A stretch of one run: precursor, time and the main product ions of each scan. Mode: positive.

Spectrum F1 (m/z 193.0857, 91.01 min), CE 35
106.9562 5
133.0578 3
134.9980 26
160.9661 28
163.0782 56
164.9821 100
175.1361 2

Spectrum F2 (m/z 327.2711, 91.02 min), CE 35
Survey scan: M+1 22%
137.0385 6
142.9072 6
183.0904 10
197.1225 8
251.0901 16
253.0203 33
255.0602 7
283.1363 7
297.0704 26
311.2410 100

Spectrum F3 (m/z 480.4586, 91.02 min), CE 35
194.2295 11
240.2936 22
301.0445 11
340.7889 15
423.1040 11
433.3098 12
444.3337 13
449.4088 26
462.4540 100
463.4023 23

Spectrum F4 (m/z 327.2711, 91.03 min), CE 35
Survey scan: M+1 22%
128.9926 3
155.0420 2
213.0410 3
214.1687 7
269.1077 3
282.2831 5
292.1562 4
297.1172 6
310.2149 100
311.0942 4

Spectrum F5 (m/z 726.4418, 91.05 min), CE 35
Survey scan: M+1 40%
297.1164 9
419.1528 6
461.4209 7
511.3916 21
529.3414 100
547.4177 7
673.3393 14
680.1185 6
691.4225 26
707.7170 6

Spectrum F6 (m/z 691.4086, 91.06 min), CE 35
227.0898 10
357.0765 63
441.2971 11
455.3026 12
501.4291 9
511.2173 26
529.4689 100
603.2836 9
631.2854 21
673.4402 71

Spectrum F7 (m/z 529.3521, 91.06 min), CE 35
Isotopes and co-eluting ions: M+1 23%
213.0389 7
223.1156 14
227.1983 7
409.2088 7
419.3351 20
437.2729 16
455.3510 16
469.2514 7
511.4301 100
512.3285 8

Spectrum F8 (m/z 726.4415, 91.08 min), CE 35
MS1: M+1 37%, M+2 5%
297.2518 7
307.2837 6
461.3959 15
493.5925 8
511.4111 35
529.3136 100
547.3467 16
673.5690 19
691.1047 14
708.1607 9

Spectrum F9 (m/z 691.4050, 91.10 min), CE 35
357.2472 49
461.3255 11
501.4053 12
511.2363 20
529.3834 100
547.3835 14
630.9570 10
637.5903 10
672.7770 11
673.4235 55

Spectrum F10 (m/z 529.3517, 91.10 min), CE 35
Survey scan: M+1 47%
223.1938 21
283.2286 8
297.1223 6
419.4145 22
437.2480 21
455.3409 10
473.4988 7
493.3237 11
501.2673 6
511.4218 100

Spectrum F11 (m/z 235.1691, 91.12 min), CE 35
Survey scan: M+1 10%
120.9740 29
125.0781 12
136.9954 13
140.9742 10
151.0202 9
160.9921 8
175.1509 40
179.1139 83
189.0974 97
217.0933 100

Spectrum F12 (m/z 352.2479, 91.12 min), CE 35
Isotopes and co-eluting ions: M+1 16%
178.9405 74
189.1004 19
208.9346 13
222.8868 24
255.1540 23
265.0502 17
293.0085 29
307.2522 20
311.0105 73
335.2569 100

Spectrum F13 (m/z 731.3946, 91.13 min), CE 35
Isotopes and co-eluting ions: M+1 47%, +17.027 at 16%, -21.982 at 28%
481.2824 41
491.4160 100
492.3335 5

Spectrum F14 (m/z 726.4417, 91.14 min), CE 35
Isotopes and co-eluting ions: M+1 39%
397.0628 21
531.2813 100
538.2087 36
594.2708 30
599.5067 71
607.4348 24
655.3718 50
675.0591 25
693.4471 37
711.1824 32

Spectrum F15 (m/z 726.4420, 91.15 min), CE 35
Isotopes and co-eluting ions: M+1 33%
370.6749 25
462.2221 25
512.4052 55
529.7042 100
530.4901 75
639.3792 23
674.4865 50
685.3588 27
692.5114 49
709.6898 30

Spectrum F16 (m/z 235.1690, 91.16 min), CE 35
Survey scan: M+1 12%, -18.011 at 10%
121.0628 21
123.0154 8
125.0520 8
133.0709 8
137.0294 10
151.0368 8
175.0839 27
179.0748 76
189.1113 82
217.0675 100

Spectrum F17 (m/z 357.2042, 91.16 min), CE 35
247.2068 4
257.0890 100
283.0156 2
321.2542 3
338.7560 26

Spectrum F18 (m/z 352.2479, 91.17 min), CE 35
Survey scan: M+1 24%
147.0579 17
179.0733 62
191.1093 32
255.2193 34
279.0342 16
295.1813 33
311.1058 31
325.2765 21
335.1806 100
336.2054 19

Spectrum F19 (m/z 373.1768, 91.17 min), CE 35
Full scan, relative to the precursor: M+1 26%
140.8392 5
175.0326 5
213.1133 4
243.1740 5
255.1180 5
267.0991 5
273.2681 15
291.2885 6
345.2302 7
355.3484 100

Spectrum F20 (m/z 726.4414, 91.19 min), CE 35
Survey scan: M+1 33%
448.2659 17
462.4959 19
512.5360 20
529.7268 29
530.4566 100
559.1373 12
669.4570 12
683.3912 13
692.4335 19
709.1678 16

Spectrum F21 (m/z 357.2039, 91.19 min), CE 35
247.0722 7
257.0706 100
283.0520 4
321.3785 2
325.2800 3
329.2982 4
339.3524 30
342.3857 2

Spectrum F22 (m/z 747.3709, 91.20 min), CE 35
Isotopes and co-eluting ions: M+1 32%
236.7917 23
469.2180 30
497.1985 22
519.3931 100
535.2170 21
541.1339 37
617.4193 53
673.1828 27
717.5817 20
729.5812 49

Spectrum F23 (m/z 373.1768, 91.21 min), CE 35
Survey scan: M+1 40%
120.8851 16
172.8611 9
224.8564 10
261.1051 13
283.3397 24
287.1327 12
303.3431 11
337.1101 14
354.3812 88
355.3161 100

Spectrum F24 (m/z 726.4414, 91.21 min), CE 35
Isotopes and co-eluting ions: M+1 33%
318.2696 46
431.3500 51
432.0444 50
461.5639 61
531.2571 100
596.3939 50
599.4490 49
640.5361 47
709.6710 60
710.4345 67

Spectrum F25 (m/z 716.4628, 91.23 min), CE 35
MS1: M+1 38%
487.4565 35
519.2826 54
595.4035 10
649.3400 11
663.4161 77
667.4134 11
680.4977 12
681.3113 26
697.7679 11
699.0715 100

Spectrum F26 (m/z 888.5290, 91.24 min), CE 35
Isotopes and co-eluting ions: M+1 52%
511.2888 10
529.5065 100
581.5622 9
631.9704 10
650.6434 9
655.4976 8
673.4279 67
689.2374 9
706.3751 20
870.6505 9

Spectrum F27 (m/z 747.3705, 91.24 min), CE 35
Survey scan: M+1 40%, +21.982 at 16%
431.3923 13
469.1626 38
519.3638 100
535.3416 12
562.3505 17
609.3610 14
673.3362 19
679.2767 20
728.6569 30
729.4343 45

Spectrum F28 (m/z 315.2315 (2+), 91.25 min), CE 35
121.0802 3
137.0403 5
145.0137 3
171.0356 5
173.1837 12
255.1886 3
265.2066 8
283.1506 100
296.5103 3
297.2617 10

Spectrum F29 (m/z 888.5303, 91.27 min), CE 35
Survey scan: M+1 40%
325.7612 24
418.1400 23
419.1807 24
508.2854 19
511.2948 22
529.3992 100
655.3251 20
673.3321 74
708.1187 19
724.0950 27

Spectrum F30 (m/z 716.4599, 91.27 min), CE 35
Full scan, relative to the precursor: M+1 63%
487.3040 90
519.3729 83
595.3497 26
613.3757 10
623.1518 9
631.3218 13
663.3120 100
680.7764 56
697.9913 13
699.2458 50

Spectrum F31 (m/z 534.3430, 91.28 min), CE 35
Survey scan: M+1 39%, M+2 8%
157.0709 37
258.2405 30
299.2181 64
434.4753 41
444.1777 30
466.6882 46
474.3746 34
498.4506 36
516.0887 100
517.4619 75

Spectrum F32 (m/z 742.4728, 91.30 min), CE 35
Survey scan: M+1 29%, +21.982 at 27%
542.5651 25
545.3147 34
638.1683 29
689.6470 24
693.3804 41
707.1821 27
710.3184 100
713.1769 34
723.9210 53
725.5131 47

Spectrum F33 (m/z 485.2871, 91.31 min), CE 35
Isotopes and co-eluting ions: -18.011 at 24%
148.9648 21
209.1244 17
255.1186 18
327.1373 15
339.0790 21
344.2387 16
354.9330 17
395.1580 17
467.3544 100
468.4272 21

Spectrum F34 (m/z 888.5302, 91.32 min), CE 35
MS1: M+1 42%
489.0094 10
529.4824 37
530.5908 100
581.3367 19
656.4987 14
674.4187 29
727.5607 29
741.4239 11
829.8034 11
871.4322 31

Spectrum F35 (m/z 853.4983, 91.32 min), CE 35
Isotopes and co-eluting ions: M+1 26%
277.0725 67
397.2319 52
551.3214 46
581.3273 46
584.9891 60
633.3763 73
715.4606 60
719.4062 61
779.2795 97
835.3372 100

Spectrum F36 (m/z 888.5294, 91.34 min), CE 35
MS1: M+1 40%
529.4313 60
530.3760 80
547.4799 44
645.8671 28
656.4847 58
657.1597 34
674.5047 100
681.5435 31
843.4510 29
854.0463 32

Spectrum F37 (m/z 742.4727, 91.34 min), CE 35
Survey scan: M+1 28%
545.1876 100
579.6302 34
612.2391 50
618.9147 33
653.2935 51
689.1450 60
707.0917 94
710.3118 83
723.8924 90
724.8072 33

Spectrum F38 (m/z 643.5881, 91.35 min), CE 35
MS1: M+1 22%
222.1812 29
305.2777 38
389.2298 38
497.0869 25
555.1730 34
569.3136 41
607.2675 31
611.2098 38
625.1851 100
626.1777 72

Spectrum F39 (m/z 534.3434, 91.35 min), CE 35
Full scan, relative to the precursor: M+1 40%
301.0781 72
385.3322 32
426.7503 30
438.1335 27
470.2809 28
489.3383 26
503.6900 40
504.4017 34
516.4425 100
517.2086 38

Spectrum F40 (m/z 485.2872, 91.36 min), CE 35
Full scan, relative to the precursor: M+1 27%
220.9193 21
311.2611 27
337.2210 20
343.3312 30
353.2979 36
411.2747 25
425.2415 29
449.5040 24
467.4249 100
468.2605 28

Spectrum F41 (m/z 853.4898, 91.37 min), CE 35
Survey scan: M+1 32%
304.8976 64
404.2325 75
469.4681 58
550.9576 69
575.1217 79
580.5535 76
656.4136 100
682.1666 52
795.4802 91
835.4064 78

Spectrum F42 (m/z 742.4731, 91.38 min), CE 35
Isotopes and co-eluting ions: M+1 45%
406.7667 34
425.2150 46
495.4181 42
571.6176 55
581.2687 40
603.6625 51
609.4464 50
708.0374 34
711.3096 77
725.2617 100

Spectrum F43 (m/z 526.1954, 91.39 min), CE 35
248.8804 32
327.2617 100
334.3910 42
343.8991 49
354.9937 33
438.5058 31
451.4346 66
489.3326 30
507.3702 81
508.3655 33

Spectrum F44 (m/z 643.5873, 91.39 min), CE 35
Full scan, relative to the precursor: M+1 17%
365.1040 22
427.3678 15
469.1498 14
554.8430 20
569.2654 14
583.4439 29
598.6307 16
611.2560 100
615.6465 15
625.1700 51

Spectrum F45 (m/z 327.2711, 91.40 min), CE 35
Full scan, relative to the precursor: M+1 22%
153.1215 7
162.9615 6
187.1674 4
250.7149 8
252.9968 13
255.2037 12
271.1683 4
283.0507 5
288.0385 8
311.2509 100

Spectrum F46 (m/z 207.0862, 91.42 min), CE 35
88.9708 17
122.9672 8
128.9322 18
133.0704 50
145.0911 31
146.9032 21
150.9957 85
176.1531 15
179.1228 8
189.1019 100

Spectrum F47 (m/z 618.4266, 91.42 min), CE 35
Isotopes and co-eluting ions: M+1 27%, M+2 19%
221.0852 18
225.0692 18
233.1058 36
295.3135 20
383.3469 22
399.3919 23
414.4512 19
564.4243 20
582.2694 100
600.4727 87

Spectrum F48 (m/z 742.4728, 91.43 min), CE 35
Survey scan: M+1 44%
279.1928 31
507.2680 36
528.5816 35
546.5192 100
559.6440 50
569.2991 49
573.4728 47
581.5587 75
724.5396 46
725.4733 84

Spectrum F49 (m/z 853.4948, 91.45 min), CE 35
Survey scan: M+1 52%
329.0808 69
428.5222 57
473.5316 90
493.8429 60
575.2955 71
576.6155 52
624.2066 60
674.6622 51
759.1512 49
766.1210 100

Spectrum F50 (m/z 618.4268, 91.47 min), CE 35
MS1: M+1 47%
221.1348 31
233.1894 38
255.1619 30
263.2135 21
265.2130 20
414.2440 29
490.3971 25
564.3159 28
582.3393 84
600.3858 100

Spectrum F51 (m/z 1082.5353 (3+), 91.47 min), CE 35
750.4575 77
880.2131 66
908.9630 72
937.2231 74
944.1000 66
1036.4359 73
1042.2949 66
1272.4717 100
1354.5918 95
1558.7428 62

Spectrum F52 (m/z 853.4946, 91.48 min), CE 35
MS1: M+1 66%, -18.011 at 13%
443.1496 45
467.4712 73
548.4893 42
639.2777 66
651.3208 40
674.5333 49
688.6654 38
696.5412 41
818.4796 69
827.3242 100

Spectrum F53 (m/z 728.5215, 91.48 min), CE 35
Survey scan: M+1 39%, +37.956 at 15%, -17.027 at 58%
395.0690 36
493.2221 31
513.1681 48
523.3365 36
531.4229 54
599.4683 81
692.8658 39
710.2754 100
711.2422 94
711.8557 36

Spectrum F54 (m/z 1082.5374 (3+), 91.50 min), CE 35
383.1870 38
415.6143 46
894.4995 64
917.5751 40
944.3566 100
1040.5413 44
1054.6425 59
1093.1670 41
1304.5476 41
1306.0647 55

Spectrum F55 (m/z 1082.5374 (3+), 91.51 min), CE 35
681.3817 57
944.1396 69
969.1432 56
990.2571 55
1065.4771 67
1103.8319 54
1139.9604 60
1180.5066 100
1233.7188 75
1241.4033 79

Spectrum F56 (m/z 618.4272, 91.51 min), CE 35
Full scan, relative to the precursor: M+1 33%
271.2844 20
285.1555 22
299.2870 14
415.2346 32
477.3279 29
491.0583 27
559.1161 16
568.5446 16
583.3680 57
601.3676 100

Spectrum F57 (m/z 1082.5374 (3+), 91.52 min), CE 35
886.6008 32
903.1085 69
917.5310 100
963.7865 83
1022.8672 32
1032.7362 66
1151.5966 34
1233.3182 41
1370.3420 76
1403.8326 40

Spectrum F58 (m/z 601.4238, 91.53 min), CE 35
233.2354 12
335.3936 12
369.3237 15
411.4575 22
471.3879 12
541.3553 59
543.5662 12
565.4465 40
571.5309 20
583.3718 100

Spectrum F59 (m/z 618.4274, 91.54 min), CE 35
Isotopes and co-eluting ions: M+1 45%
221.0884 13
234.2065 13
255.2321 11
318.1939 11
323.1115 10
476.8511 10
477.5139 14
520.8508 13
583.4417 44
601.2878 100

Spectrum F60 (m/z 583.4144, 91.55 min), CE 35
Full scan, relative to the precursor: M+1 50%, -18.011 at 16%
277.3123 7
359.2532 8
375.3215 7
465.3948 12
485.5536 7
509.4510 7
525.5405 9
547.0843 7
547.7001 8
565.3867 100

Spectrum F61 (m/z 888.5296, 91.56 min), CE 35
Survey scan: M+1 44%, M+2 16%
437.4582 23
496.1805 31
504.1373 31
531.6274 100
576.5108 21
646.6580 21
672.1393 21
675.4361 72
693.3073 24
753.3480 40

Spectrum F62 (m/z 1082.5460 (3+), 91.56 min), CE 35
665.7519 44
736.9785 40
822.1855 36
944.0215 32
1000.6698 46
1036.3700 44
1039.5359 48
1102.8185 100
1248.2662 39
1462.3619 82

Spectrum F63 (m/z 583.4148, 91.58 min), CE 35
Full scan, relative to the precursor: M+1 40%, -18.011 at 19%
221.1245 12
247.0998 8
349.2153 14
375.3258 10
491.3990 10
509.3564 10
525.2703 11
547.4736 11
564.7446 16
565.4788 100

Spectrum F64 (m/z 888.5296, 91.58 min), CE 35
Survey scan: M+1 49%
360.4357 49
529.5117 53
530.4557 100
531.3437 85
543.7509 51
646.5535 61
674.4085 78
675.3689 48
804.0978 50
858.2420 45

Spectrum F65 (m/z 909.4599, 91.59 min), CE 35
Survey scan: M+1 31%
329.2977 8
408.1971 6
429.8596 9
491.2502 7
631.2466 35
683.4962 13
697.2774 100
708.6417 21
747.4261 19
879.5025 9

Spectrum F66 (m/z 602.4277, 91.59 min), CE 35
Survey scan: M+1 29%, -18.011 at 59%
254.9052 10
263.3306 10
274.2187 11
354.2684 13
542.3453 16
544.3354 18
566.3456 34
567.2916 11
584.3948 100
585.5521 13

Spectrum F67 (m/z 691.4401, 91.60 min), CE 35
393.4686 14
441.2260 14
529.4128 31
547.4199 14
599.2755 36
631.3264 62
633.4651 16
655.3420 55
673.4039 100
674.1118 13

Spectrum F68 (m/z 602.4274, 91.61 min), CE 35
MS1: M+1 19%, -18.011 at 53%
221.9792 13
261.0255 13
411.9725 11
510.4380 12
542.2630 20
543.3746 11
566.4896 49
583.8456 20
584.5255 100
585.5233 21

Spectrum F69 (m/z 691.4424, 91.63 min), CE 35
269.1977 12
337.1894 13
369.1616 21
435.3380 13
529.3389 51
599.4594 21
631.1376 40
655.2072 47
672.6031 13
673.2820 100

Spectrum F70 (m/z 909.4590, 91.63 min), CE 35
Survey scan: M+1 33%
585.4434 11
631.4334 14
653.0084 11
677.7255 9
697.4334 100
721.3576 10
724.2136 9
747.3486 19
820.3320 9
827.9540 8

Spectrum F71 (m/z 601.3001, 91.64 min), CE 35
325.3831 9
356.9553 9
410.9334 24
415.4198 9
541.2985 38
543.3748 8
555.1802 9
558.5459 11
565.4185 17
583.3928 100

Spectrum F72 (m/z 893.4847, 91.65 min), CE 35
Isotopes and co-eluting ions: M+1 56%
453.3324 2
519.4237 5
615.3818 41
616.3892 2
681.3846 100
682.4286 10
731.5020 10

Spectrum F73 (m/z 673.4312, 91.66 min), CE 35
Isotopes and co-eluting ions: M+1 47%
223.0785 10
293.0425 9
369.4137 21
395.1984 12
443.4152 13
461.2487 15
587.2707 11
629.2599 19
637.4194 27
655.3354 100

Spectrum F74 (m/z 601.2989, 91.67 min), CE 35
221.1849 14
367.2318 14
395.4728 21
411.1962 18
471.2094 15
541.2394 51
543.2529 16
565.3609 18
582.7089 43
583.3716 100

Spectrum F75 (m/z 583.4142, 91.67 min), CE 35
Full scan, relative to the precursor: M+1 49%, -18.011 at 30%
196.1677 7
308.1975 7
380.1625 7
484.3613 14
510.3040 10
524.2967 9
526.3862 12
548.5586 9
566.3890 100
567.2359 31

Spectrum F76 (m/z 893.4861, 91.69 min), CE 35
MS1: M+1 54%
453.2099 3
519.3507 5
615.3394 36
616.4321 3
681.3607 100
682.3586 8
731.4695 10

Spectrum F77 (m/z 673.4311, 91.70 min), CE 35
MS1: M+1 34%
335.2681 23
369.1814 44
395.2963 27
461.4127 36
599.2645 22
613.4401 23
629.2927 30
637.4260 57
655.4697 100
656.1740 23

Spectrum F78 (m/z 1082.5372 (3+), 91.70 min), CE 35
691.1979 58
815.5352 46
985.5410 61
1028.9991 40
1103.3496 46
1233.6949 100
1247.9653 93
1270.2509 53
1486.5553 41
1710.3234 55

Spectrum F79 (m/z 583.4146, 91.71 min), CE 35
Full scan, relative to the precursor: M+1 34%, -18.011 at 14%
332.3852 6
344.3214 5
353.3297 5
376.3583 6
463.0508 6
484.4601 7
492.3832 6
548.3856 18
566.2874 100
567.0804 57

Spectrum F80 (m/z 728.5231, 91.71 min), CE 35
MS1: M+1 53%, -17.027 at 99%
373.2375 31
398.0173 26
409.9637 39
531.4614 57
546.4220 29
599.6689 70
692.5884 32
693.6064 43
710.3278 37
711.0489 100

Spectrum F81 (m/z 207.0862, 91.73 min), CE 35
89.0040 20
128.8906 20
133.0704 46
144.9598 30
146.9368 22
151.0659 100
176.1061 12
177.1344 8
179.0235 10
188.9605 89

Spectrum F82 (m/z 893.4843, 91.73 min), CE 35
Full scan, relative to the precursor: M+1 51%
453.3956 3
520.4839 3
615.2520 23
616.3563 32
681.4359 35
682.4232 100
683.5618 6
731.9244 5
732.5526 11

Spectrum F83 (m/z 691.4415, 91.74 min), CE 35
377.3124 19
425.3636 27
530.5121 31
545.8252 19
632.6319 29
638.4470 30
656.4703 48
660.4785 22
674.0958 24
674.7117 100

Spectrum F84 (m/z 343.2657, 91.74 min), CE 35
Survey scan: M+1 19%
108.9773 2
137.0547 4
255.0637 6
285.1912 3
297.1483 3
301.1307 3
307.1711 6
315.6754 2
324.4026 9
325.3579 100

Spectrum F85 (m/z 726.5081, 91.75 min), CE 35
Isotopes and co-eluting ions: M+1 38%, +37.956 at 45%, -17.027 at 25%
313.1185 32
529.3374 38
562.0993 43
582.2473 24
597.7121 27
628.3137 27
638.2668 44
651.7658 71
708.5113 43
709.4542 100

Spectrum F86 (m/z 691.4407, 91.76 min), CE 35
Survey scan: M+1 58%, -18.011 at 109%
337.1512 43
411.1591 20
520.5543 29
530.4018 50
532.5233 44
614.3848 21
632.2379 40
656.4286 60
673.8300 38
674.4343 100

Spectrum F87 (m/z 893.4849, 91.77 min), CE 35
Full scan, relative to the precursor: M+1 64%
453.2473 3
519.4054 4
520.4713 4
615.2357 20
616.4000 34
681.5499 44
682.3987 100
683.5430 3
731.3036 3
732.3940 14

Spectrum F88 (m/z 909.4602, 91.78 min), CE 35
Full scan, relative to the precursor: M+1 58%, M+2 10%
401.8270 13
479.4296 14
562.3884 26
628.3325 22
631.5214 31
632.4394 40
697.3005 45
698.4352 100
736.6740 12
794.4655 21

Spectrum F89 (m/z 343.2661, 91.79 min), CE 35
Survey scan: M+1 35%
109.0614 2
122.9111 2
197.0919 2
247.3123 4
297.0458 3
301.0764 6
325.1434 100

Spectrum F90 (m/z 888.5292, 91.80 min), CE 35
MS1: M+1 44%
419.4605 6
511.4976 7
529.4980 100
547.5212 4
637.6776 9
655.6823 6
673.4089 52
691.3210 16
754.2018 4
869.7971 5

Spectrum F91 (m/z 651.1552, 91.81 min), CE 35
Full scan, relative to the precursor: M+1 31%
271.0278 100
403.0751 2
433.0092 5
475.1660 3
519.1763 68
565.0873 6
633.3250 3

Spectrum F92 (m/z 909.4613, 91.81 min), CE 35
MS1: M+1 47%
502.2299 13
552.1213 31
591.9731 15
631.2542 100
632.2916 93
691.4617 14
697.3708 68
698.2717 91
777.7824 33
831.2276 17

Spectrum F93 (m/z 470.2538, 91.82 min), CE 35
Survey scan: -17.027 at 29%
225.0633 13
252.3168 15
282.1929 12
337.2768 15
394.1531 49
434.0800 30
435.4092 10
436.2854 18
452.4841 100
453.1392 45

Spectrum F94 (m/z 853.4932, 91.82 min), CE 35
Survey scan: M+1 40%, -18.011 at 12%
457.0479 53
463.2796 48
469.2431 48
543.3481 60
650.8060 47
655.3762 42
722.8713 100
797.6423 59
837.4633 71
838.5421 56

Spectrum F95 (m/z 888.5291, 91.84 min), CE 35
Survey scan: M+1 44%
437.1541 5
455.4518 3
473.1879 3
511.4202 10
529.4051 100
530.0240 3
655.4573 11
673.4431 64
691.3029 10
835.3060 4

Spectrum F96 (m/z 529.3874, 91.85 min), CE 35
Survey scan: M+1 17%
158.9923 16
195.2093 25
419.3859 20
431.4216 12
437.4418 76
455.3086 33
473.5682 10
493.3350 16
511.3688 100
512.3927 10

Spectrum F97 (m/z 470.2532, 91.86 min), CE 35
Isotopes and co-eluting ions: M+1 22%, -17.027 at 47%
196.9245 26
204.1398 38
254.1801 29
303.1930 27
359.1193 36
392.0760 37
403.3606 77
424.3733 26
451.4796 77
452.5516 100

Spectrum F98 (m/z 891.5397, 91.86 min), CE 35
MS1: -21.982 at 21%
357.3147 38
512.2908 39
529.9708 38
531.2771 80
674.3455 64
783.2618 39
829.5457 40
831.7219 100
847.1802 70
873.2975 58

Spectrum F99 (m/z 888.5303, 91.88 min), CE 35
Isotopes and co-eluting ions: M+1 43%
311.2659 16
383.9363 11
529.5687 100
530.4858 96
673.3356 40
674.4695 46
691.5638 13
692.5755 16
845.4290 21
853.4113 30

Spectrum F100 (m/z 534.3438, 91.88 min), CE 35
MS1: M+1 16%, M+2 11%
221.1878 16
370.6819 18
440.2542 14
448.4683 16
472.3489 12
474.1146 11
475.4479 12
490.3649 18
515.9361 100
516.6682 29

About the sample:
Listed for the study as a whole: Petroselinum crispum, blank sample
Mass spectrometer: LTQ-FT (Thermo Fisher Scientific)
Run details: tissue: shoot; cultivar: Paramount; treatment: greenhouse grown, 15N labeled; organism: Petroselinum crispum
Title: LC-MS analysis of parsley
